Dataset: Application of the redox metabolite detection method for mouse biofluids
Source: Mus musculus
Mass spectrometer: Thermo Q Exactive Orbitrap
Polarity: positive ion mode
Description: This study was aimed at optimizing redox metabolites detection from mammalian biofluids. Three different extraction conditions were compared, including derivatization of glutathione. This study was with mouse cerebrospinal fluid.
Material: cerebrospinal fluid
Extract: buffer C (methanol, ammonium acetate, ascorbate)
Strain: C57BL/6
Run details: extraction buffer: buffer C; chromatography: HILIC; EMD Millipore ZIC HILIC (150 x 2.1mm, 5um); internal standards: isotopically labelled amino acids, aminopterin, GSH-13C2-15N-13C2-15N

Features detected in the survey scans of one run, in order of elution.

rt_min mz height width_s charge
6.80 316.063 2.8e4 18 -
6.80 193.159 2.3e4 32 -
6.80 336.105 2.3e4 24 -
6.80 198.112 2.2e4 36 -
6.80 183.138 2.0e4 18 -
6.83 245.076 8.6e4 18 -
6.83 340.971 6.8e4 26 -
6.83 166.107 5.4e4 33 -
6.83 431.092 5.1e4 18 -
6.83 367.143 4.9e4 21 -
6.83 466.981 4.6e4 18 -
6.83 144.987 4.5e4 42 -
6.83 306.081 3.7e4 21 -
6.83 195.061 3.7e4 23 -
6.83 185.056 3.6e4 12 -
6.83 533.387 2.8e4 24 -
6.83 160.024 2.6e4 17 -
6.83 127.086 2.3e4 11 -
6.83 214.253 2.2e4 21 -
6.85 146.045 1.1e5 39 -
6.85 325.063 9.5e4 15 -
6.85 665.015 8.6e4 17 -
6.85 187.071 5.9e4 20 -
6.85 186.076 5.3e4 45 -
6.85 278.086 4.7e4 53 -
6.85 207.062 4.5e4 14 -
6.85 181.122 2.9e4 26 -
6.85 328.063 2.9e4 15 -
6.85 304.066 2.4e4 9 -
6.85 206.102 2.4e4 14 -
6.85 202.082 2.3e4 12 -
6.85 127.112 2.2e4 14 -
6.85 176.055 2.1e4 15 -
6.85 296.097 1.9e4 12 -
6.88 190.972 5.1e4 18 -
6.88 399.103 4.8e4 14 -
6.88 101.060 3.5e4 45 -
6.88 220.177 3.3e4 77 -
6.88 260.076 2.9e4 32 -
6.88 437.079 2.8e4 27 -
6.88 223.063 2.7e4 89 -
6.88 658.997 2.7e4 12 -
6.88 247.226 2.5e4 26 -
6.90 409.085 8.7e4 42 -
6.90 252.159 2.8e4 47 -
6.90 139.075 2.6e4 81 -
6.90 556.441 2.5e4 39 -
6.90 186.095 2.2e4 12 -
6.93 181.061 5.2e4 15 -
6.93 292.113 4.5e4 18 -
6.93 148.097 4.5e4 29 -
6.93 151.050 3.8e4 12 -
6.93 169.061 3.5e4 47 -
6.93 317.149 2.0e4 12 -
6.95 307.113 6.0e4 24 -
6.95 195.037 4.4e4 26 -
6.95 315.079 3.5e4 65 -
6.95 112.039 2.9e4 47 -
6.95 120.044 2.4e4 29 -
6.95 431.067 2.3e4 15 -
6.95 150.128 2.0e4 20 -
6.95 194.154 2.0e4 12 -
6.98 203.139 9.3e4 15 -
6.98 175.071 5.0e4 15 -
6.98 74.097 3.7e4 17 -
6.98 291.252 2.7e4 57 -
6.98 288.070 2.6e4 8 -
7.00 160.120 3.0e4 199 -
7.00 168.065 2.6e4 15 -
7.03 244.079 7.7e4 42 -
7.03 130.086 6.9e4 29 -
7.03 618.456 3.9e4 21 -
7.03 208.191 3.3e4 108 -
7.03 224.039 3.3e4 23 -
7.03 155.010 3.1e4 15 -
7.03 272.074 3.0e4 29 -
7.03 361.124 2.7e4 30 -
7.03 204.123 2.3e4 14 -
7.03 153.066 2.3e4 14 -
7.03 262.091 2.1e4 8 -
7.03 306.299 2.0e4 8 -
7.06 103.039 1.2e5 23 -
7.06 72.081 1.1e5 20 -
7.06 115.123 7.0e4 50 -
7.06 240.109 6.8e4 23 -
7.06 196.980 5.4e4 27 -
7.06 590.425 5.1e4 29 -
7.06 120.070 4.4e4 15 -
7.06 228.050 4.4e4 17 -
7.06 127.050 4.2e4 32 -
7.06 208.093 4.0e4 20 -
7.06 234.097 3.8e4 92 -
7.06 123.097 3.4e4 12 -
7.06 221.113 3.2e4 23 -
7.06 120.061 3.2e4 20 -
7.06 493.350 2.9e4 38 -
7.06 312.362 2.8e4 20 -
7.06 344.058 2.7e4 26 -
7.06 230.066 2.7e4 17 -
7.06 197.053 2.4e4 11 -
7.06 329.159 2.4e4 21 -
7.06 577.413 2.3e4 53 -
7.06 157.170 1.9e4 21 -
7.08 85.028 5.4e4 26 -
7.08 300.068 4.7e4 17 -
7.08 319.051 4.5e4 23 -
7.08 203.183 3.3e4 142 -
7.08 400.253 3.2e4 59 -
7.08 240.096 3.2e4 21 -
7.08 159.157 3.2e4 48 -
7.08 270.217 2.8e4 27 -
7.08 358.197 2.8e4 17 -
7.08 686.199 2.4e4 39 -
7.08 271.090 2.4e4 17 -
7.08 167.154 2.3e4 23 -
7.08 413.265 2.0e4 12 -
7.08 234.148 1.9e4 15 -
7.11 311.108 3.7e4 41 -
7.11 261.121 3.0e4 33 -
7.11 229.081 2.7e4 9 -
7.11 217.107 2.2e4 17 -
7.11 183.138 2.2e4 17 -
7.11 90.055 2.0e4 12 -
7.13 428.093 6.0e4 17 -
7.13 143.040 3.7e4 74 -
7.13 155.118 2.9e4 63 -
7.13 175.112 2.3e4 24 -
7.13 355.284 2.3e4 14 -
7.13 448.349 2.3e4 21 -
7.13 832.238 1.9e4 15 -
7.16 196.022 3.3e4 20 -
7.16 332.998 2.1e4 12 -
7.16 236.059 1.9e4 8 -
7.18 180.110 2.8e4 17 -
7.18 121.062 2.7e4 23 -
7.18 280.162 2.3e4 21 -
7.18 314.146 2.3e4 12 -
7.21 156.987 5.0e4 33 -
7.21 211.071 4.6e4 15 -
7.21 246.060 3.3e4 24 -
7.21 144.927 2.8e4 17 -
7.21 185.154 2.8e4 48 -
7.21 124.039 2.1e4 14 -
7.23 259.092 5.8e4 24 -
7.23 189.073 3.7e4 15 -
7.23 230.006 3.4e4 23 -
7.26 285.058 6.3e4 24 -
7.26 202.071 2.8e4 27 -
7.26 183.101 2.6e4 60 -
7.26 157.122 2.5e4 104 -
7.26 225.196 2.2e4 23 -
7.26 79.021 2.0e4 47 -
7.28 299.084 1.0e5 23 -
7.28 245.065 9.5e4 26 -
7.28 173.092 3.8e4 42 -
7.28 111.092 3.7e4 33 -
7.28 521.381 3.1e4 36 -
7.28 266.087 2.7e4 21 -
7.28 129.066 2.1e4 11 -
7.28 333.299 1.9e4 9 -
7.28 277.237 1.9e4 11 -
7.31 309.227 2.9e4 39 -
7.31 466.017 2.7e4 21 -
7.31 199.071 2.6e4 20 -
7.33 150.998 5.0e4 14 -
7.33 186.160 3.0e4 33 -
7.33 267.982 2.4e4 18 -
7.36 233.174 3.8e4 293 -
7.36 368.069 3.8e4 15 -
7.36 187.071 3.0e4 18 -
7.36 74.098 2.9e4 14 -
7.36 621.439 2.5e4 14 -
7.36 123.080 2.5e4 27 -
7.36 132.102 2.2e4 12 -
7.38 346.087 8.8e4 18 -
7.38 422.195 6.3e4 17 -
7.38 90.091 5.6e4 30 -
7.38 122.088 2.9e4 14 -
7.38 193.159 2.8e4 8 -
7.38 277.179 2.2e4 11 -
7.38 312.362 2.1e4 14 -
7.38 239.128 2.1e4 9 -
7.38 163.112 2.0e4 15 -
7.38 235.154 1.8e4 12 -
7.41 239.064 1.1e5 26 -
7.41 119.034 8.0e4 18 -
7.41 219.097 5.0e4 29 -
7.41 902.814 2.2e4 9 -
7.41 140.082 2.2e4 12 -
7.41 455.178 2.0e4 11 -
7.41 166.086 1.9e4 21 -
7.41 251.070 1.9e4 9 -
7.43 197.975 5.4e4 24 -
7.43 308.133 4.4e4 35 -
7.43 122.080 3.8e4 11 -
7.43 101.023 2.6e4 14 -
7.46 121.087 3.8e4 14 -
7.46 186.185 3.6e4 83 -
7.46 464.143 3.3e4 146 -
7.46 131.085 3.2e4 42 -
